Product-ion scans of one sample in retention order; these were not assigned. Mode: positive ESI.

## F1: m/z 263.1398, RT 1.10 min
LARGE: 86.096; 91.053; 150.058; 175.086; 203.083; 244.165; 245.093; 246.093; 263.141. SMALL: 84.081; 120.079; 157.074; 157.133; 158.064; 166.088; 171.111.

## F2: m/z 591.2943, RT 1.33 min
LARGE: 110.071; 138.066; 157.097; 223.158; 332.141; 333.150; 351.173; 424.720; 517.774; 591.295. SMALL: 84.082; 129.100; 139.053; 152.130; 185.096; 192.027; 223.122; 235.097; 245.114; 251.149; 261.127; 294.176; 296.180; 411.728; 425.722; 448.280; 526.773; 573.288.

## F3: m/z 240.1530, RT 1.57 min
LARGE: 86.097; 110.073; 156.077; 162.101; 198.132; 199.174; 235.118. SMALL: 83.059; 87.104; 111.077; 125.122; 157.055; 157.087; 168.075; 189.008; 203.080; 219.156; 231.062.

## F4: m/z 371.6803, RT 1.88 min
LARGE: 86.095; 112.088; 115.081; 122.061; 128.941; 132.097; 136.075; 136.099; 137.080; 140.081; 144.094; 157.109; 178.065; 186.096; 199.167; 209.125; 227.064; 239.100; 245.007; 254.994; 286.979; 287.076; 292.179; 301.028; 303.025; 315.016; 320.173; 329.017.

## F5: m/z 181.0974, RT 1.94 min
LARGE: 82.072; 100.944; 119.073; 125.069; 133.093; 141.960; 150.079; 153.072; 153.141; 159.055; 159.972; 162.090; 178.077; 181.094. SMALL: 129.972; 141.041; 141.122; 160.022; 166.072; 178.023.

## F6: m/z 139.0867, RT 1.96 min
LARGE: 108.070; 121.071; 139.088. SMALL: 109.079; 134.017.

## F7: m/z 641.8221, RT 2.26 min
LARGE: 110.071; 166.061; 217.119; 235.118; 266.126; 269.107; 314.171; 315.175; 397.165; 485.239; 485.741; 533.765; 641.822. SMALL: 84.044; 101.071; 148.086; 155.092; 207.124; 241.112; 252.081; 270.111; 302.146; 363.175; 380.171; 486.243; 534.267; 534.770; 631.280.

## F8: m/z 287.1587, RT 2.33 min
LARGE: 112.086; 116.069; 120.079; 127.085; 142.096; 169.106; 186.133; 214.128. SMALL: 86.095; 113.069; 117.071; 155.081; 156.093; 157.108; 197.102; 215.129; 217.131.

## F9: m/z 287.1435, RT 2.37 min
LARGE: 86.091; 110.064; 112.080; 116.063; 120.073; 127.078; 142.088; 169.097; 186.125; 214.115. SMALL: 84.041; 84.074; 98.054; 117.065; 129.095; 154.089; 155.072; 156.071; 157.097; 197.092; 215.119; 217.121; 235.106; 245.114; 251.139; 253.116.

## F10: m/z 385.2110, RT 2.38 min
LARGE: 86.089; 127.075; 155.068; 215.120; 272.137; 385.211. SMALL: 169.118; 216.123; 268.143; 273.140.

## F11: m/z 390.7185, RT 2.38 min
LARGE: 84.073; 86.089; 129.090; 130.039; 147.063; 183.133; 244.108; 245.109; 341.225. SMALL: 85.077; 120.068; 138.116; 169.119; 181.118; 197.111; 197.147; 200.157; 211.125; 227.083; 244.143; 310.185.

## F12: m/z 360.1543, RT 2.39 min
LARGE: 104.041; 201.083; 229.075; 229.129; 360.154. SMALL: 230.131.

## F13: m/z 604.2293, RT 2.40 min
LARGE: 136.060; 169.114; 197.107; 227.077; 233.102; 261.094; 360.151; 441.185; 489.179; 490.183; 604.229. SMALL: 86.086; 116.057; 129.087; 181.074; 201.100; 217.096; 228.081; 229.092; 230.089; 244.102; 245.085; 262.096; 314.135; 326.133; 361.156; 461.187; 519.207.

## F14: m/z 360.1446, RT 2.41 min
LARGE: 104.038; 201.077; 217.105; 229.069; 229.123; 360.144. SMALL: 86.084; 116.054; 200.111; 230.124; 245.095.

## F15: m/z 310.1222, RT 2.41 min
LARGE: 84.033; 84.069; 86.083; 104.038; 116.054; 120.064; 129.083; 130.035; 130.043; 130.065; 132.063; 147.094; 195.087; 199.088; 206.073; 212.109; 217.103; 226.126; 238.095; 244.098; 244.131; 245.098; 251.087; 279.077. SMALL: 106.034; 147.056; 229.125; 245.127.

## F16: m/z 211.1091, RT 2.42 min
LARGE: 86.082; 154.048; 183.119; 211.109. SMALL: 98.043; 114.073; 127.066; 138.105; 139.110; 153.039; 155.054; 155.129; 167.128; 184.122; 194.085.

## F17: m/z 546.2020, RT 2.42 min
LARGE: 116.051; 136.053; 143.094; 233.090; 261.080; 262.083; 268.121; 376.125; 377.128. SMALL: 86.082; 171.085; 215.103; 234.092; 279.086; 403.167; 431.155.

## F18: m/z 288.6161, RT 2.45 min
LARGE: 86.077; 110.047; 116.045; 178.095; 223.107; 251.096. SMALL: 111.049; 138.036; 161.074; 224.109; 252.099.

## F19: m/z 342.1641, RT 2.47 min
LARGE: 86.077; 183.110; 229.105; 342.164. SMALL: 211.098; 230.108.

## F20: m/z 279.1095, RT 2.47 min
LARGE: 86.077; 120.054; 166.051; 279.108. SMALL: 87.080; 121.057; 167.059.

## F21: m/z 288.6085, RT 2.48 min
LARGE: 86.075; 110.044; 116.042; 178.091; 223.101; 251.089. SMALL: 111.046; 117.045; 138.032; 161.070; 224.103; 252.091.

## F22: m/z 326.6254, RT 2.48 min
LARGE: 86.075; 130.018; 147.040; 169.092; 185.120; 197.080; 213.108; 227.047; 244.069; 310.137. SMALL: 84.023; 245.071.

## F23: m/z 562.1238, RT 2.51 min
LARGE: 104.022; 229.087; 230.089; 360.088. SMALL: 130.047; 175.056; 185.037; 203.042; 316.039.

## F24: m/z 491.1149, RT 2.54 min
LARGE: 120.038; 136.028; 229.075; 230.079; 235.063; 245.043. SMALL: 86.066; 154.019; 217.057; 246.046; 263.047.

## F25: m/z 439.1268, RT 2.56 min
LARGE: 86.064; 183.081; 211.065; 229.069; 326.085; 327.089; 439.127. SMALL: 98.023; 116.027; 126.007; 212.068; 230.072.

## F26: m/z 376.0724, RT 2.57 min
LARGE: 120.032; 217.047; 229.063; 245.030; 376.073. SMALL: 86.061; 230.065.

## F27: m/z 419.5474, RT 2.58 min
LARGE: 127.032; 155.015; 183.071; 212.996; 217.041; 230.015; 245.023; 337.079; 365.063; 399.032. SMALL: 86.060; 120.029; 133.004; 231.018; 252.026; 338.083; 366.065.

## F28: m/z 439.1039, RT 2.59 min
LARGE: 86.059; 116.021; 183.071; 211.054; 229.057; 324.090; 326.068; 439.104. SMALL: 98.018; 184.074; 212.057; 230.061; 296.106; 325.092; 327.072.

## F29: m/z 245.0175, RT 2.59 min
LARGE: 120.026; 154.004; 245.017. SMALL: 98.016; 121.028; 152.997; 172.034; 217.036.

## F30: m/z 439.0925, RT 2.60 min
LARGE: 86.057; 116.018; 183.066; 211.049; 229.051; 324.081; 325.083; 326.059; 439.093. SMALL: 98.015; 184.069; 212.051; 327.062.

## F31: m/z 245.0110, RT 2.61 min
LARGE: 98.012; 120.023; 154.000; 245.010. SMALL: 121.027; 152.992; 172.029; 217.029.

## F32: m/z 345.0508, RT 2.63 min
LARGE: 86.053; 110.017; 116.013; 178.046; 223.045; 229.042; 251.027. SMALL: 95.014; 111.020; 137.998; 165.979; 183.057; 217.041; 224.048; 230.044; 234.008; 252.028.

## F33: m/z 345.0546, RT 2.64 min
LARGE: 86.055; 110.018; 116.014; 178.048; 223.048; 229.044; 251.029; 252.032. SMALL: 111.020; 138.000; 165.981; 183.060; 217.046; 224.051; 230.047; 234.011.

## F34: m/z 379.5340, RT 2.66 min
LARGE: 84.005; 102.008; 118.032; 120.025; 141.038; 143.052; 169.020; 171.034; 183.029; 194.035; 199.017; 217.034; 218.036; 219.048; 226.999; 229.014; 244.019; 245.016; 246.019; 247.020; 268.043; 316.019; 326.023; 342.025; 344.025; 345.027. SMALL: 169.056; 228.003.

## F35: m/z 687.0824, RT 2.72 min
LARGE: 120.036; 167.022; 183.083; 190.027; 212.025; 217.003; 218.014; 229.071; 230.074; 288.014; 331.056; 332.057; 359.043; 440.092; 569.102; 587.600; 684.123; 685.119. SMALL: 86.065; 157.040; 185.027; 189.017; 207.038; 217.053; 309.033; 441.093; 534.022; 588.104.

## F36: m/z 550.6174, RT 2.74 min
LARGE: 136.032; 155.032; 183.091; 217.065; 230.040; 231.027; 235.069; 245.047; 337.116; 365.102. SMALL: 86.069; 116.033; 120.042; 127.047; 133.019; 211.076; 213.019; 229.082; 252.055; 263.055; 360.078; 366.103.

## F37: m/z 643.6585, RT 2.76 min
LARGE: 86.071; 120.045; 178.082; 180.048; 195.056; 198.054; 199.050; 216.060; 217.068; 227.036; 245.053; 279.089; 342.082; 344.081; 345.083; 455.131; 583.151; 584.156. SMALL: 101.041; 204.017; 229.051; 229.089; 244.058; 297.093; 307.074; 326.077; 343.085; 427.147.

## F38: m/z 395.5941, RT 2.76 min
LARGE: 86.072; 91.030; 110.040; 116.036; 120.045; 127.047; 136.037; 145.032; 155.035; 188.011; 193.081; 197.067; 217.036; 217.069; 218.075; 227.049; 229.087; 230.084; 233.065; 239.063; 245.056; 261.047; 267.095; 286.087; 290.071; 302.062; 348.060; 394.059.

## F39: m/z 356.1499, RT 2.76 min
LARGE: 86.071; 98.068; 154.114; 197.108; 211.120; 239.105; 240.106; 243.099; 244.100; 356.150.

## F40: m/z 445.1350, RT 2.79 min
LARGE: 120.051; 127.056; 136.042; 155.043; 217.080; 229.098; 235.086; 245.068; 263.075; 286.105; 383.134; 384.136; 399.105. SMALL: 86.076; 119.020; 137.045; 218.081; 230.100; 236.091; 360.101; 400.106.

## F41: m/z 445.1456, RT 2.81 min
LARGE: 120.054; 127.057; 136.045; 155.047; 217.086; 229.103; 235.092; 245.074; 263.079; 286.112; 383.144; 384.147; 399.113. SMALL: 86.077; 91.034; 116.044; 119.022; 137.048; 230.108; 236.095; 246.077; 360.113; 400.117.

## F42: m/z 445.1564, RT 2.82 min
LARGE: 86.078; 116.047; 120.056; 127.060; 136.048; 155.052; 217.090; 229.108; 235.097; 236.102; 245.080; 263.087; 286.118; 383.152; 384.157; 399.124. SMALL: 119.024; 137.052; 183.110; 230.113; 360.117; 400.122.

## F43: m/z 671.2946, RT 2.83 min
LARGE: 120.059; 217.095; 473.193; 474.197. SMALL: 229.116; 245.085; 263.093; 279.121; 360.128; 376.155; 671.298.

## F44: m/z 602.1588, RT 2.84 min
LARGE: 86.081; 116.050; 120.060; 136.050; 167.052; 217.096; 218.099; 229.113; 230.073; 245.082; 263.094; 340.073; 341.074; 360.129; 361.133; 459.128; 460.128; 487.114. SMALL: 155.057; 160.022; 211.109; 215.048; 227.065; 246.086; 342.122; 365.155; 488.119; 602.158.

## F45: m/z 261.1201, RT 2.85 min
LARGE: 86.082; 120.062; 188.115; 233.130; 261.121. SMALL: 105.053; 113.016; 121.063; 132.061; 189.119; 216.105; 234.135.

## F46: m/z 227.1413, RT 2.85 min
LARGE: 86.083; 154.136; 182.129; 183.130; 199.152; 227.138. SMALL: 87.084; 93.016; 98.081; 111.057; 112.054; 140.088; 155.142; 181.072; 191.083; 200.150; 225.127.

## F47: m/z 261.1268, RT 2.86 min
LARGE: 86.085; 103.041; 120.064; 188.118; 216.108; 233.134; 261.125. SMALL: 86.069; 91.041; 105.056; 113.020; 114.075; 115.080; 121.064; 128.046; 130.053; 132.067; 170.079; 170.104; 188.086; 189.122; 217.136; 220.074; 234.132.

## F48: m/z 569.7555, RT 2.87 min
LARGE: 84.032; 86.085; 104.093; 116.055; 120.066; 126.038; 136.056; 171.125; 183.127; 184.050; 185.140; 195.087; 199.082; 199.118; 213.133; 215.112; 217.106; 227.074; 229.124; 230.083; 244.098; 245.083; 266.116; 340.152; 342.137; 358.153; 360.146; 455.209.

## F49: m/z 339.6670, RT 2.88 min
LARGE: 86.088; 116.058; 185.088; 195.070; 212.095; 213.098; 325.169. SMALL: 120.042; 143.059; 168.061; 183.073; 183.134; 197.087; 223.060; 280.154.

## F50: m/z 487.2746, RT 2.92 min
LARGE: 105.066; 132.076; 188.137; 215.132; 216.135; 229.125; 245.157; 273.150; 374.194; 487.275. SMALL: 86.093; 129.066; 133.081; 146.091; 189.141; 246.158; 274.153; 370.201; 375.197.

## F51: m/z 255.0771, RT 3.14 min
LARGE: 154.064; 181.076; 182.080; 209.071; 227.082; 237.067; 255.078. SMALL: 141.057; 155.065; 179.059; 182.063; 210.077; 228.086; 238.067.

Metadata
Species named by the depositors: Homo sapiens
MS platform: maXis
Preparation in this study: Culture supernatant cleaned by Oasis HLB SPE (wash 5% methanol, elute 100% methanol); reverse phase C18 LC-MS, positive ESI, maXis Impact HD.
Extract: SPE, 100% methanol elution
Material: culture supernatant
Setting: anaerobic
Medium: tryptic soy broth
Strain: Clostridium cadaveris CC88A
Method: C18 reverse phase, positive ESI, maXis Impact HD
Title: HMP cultures full set
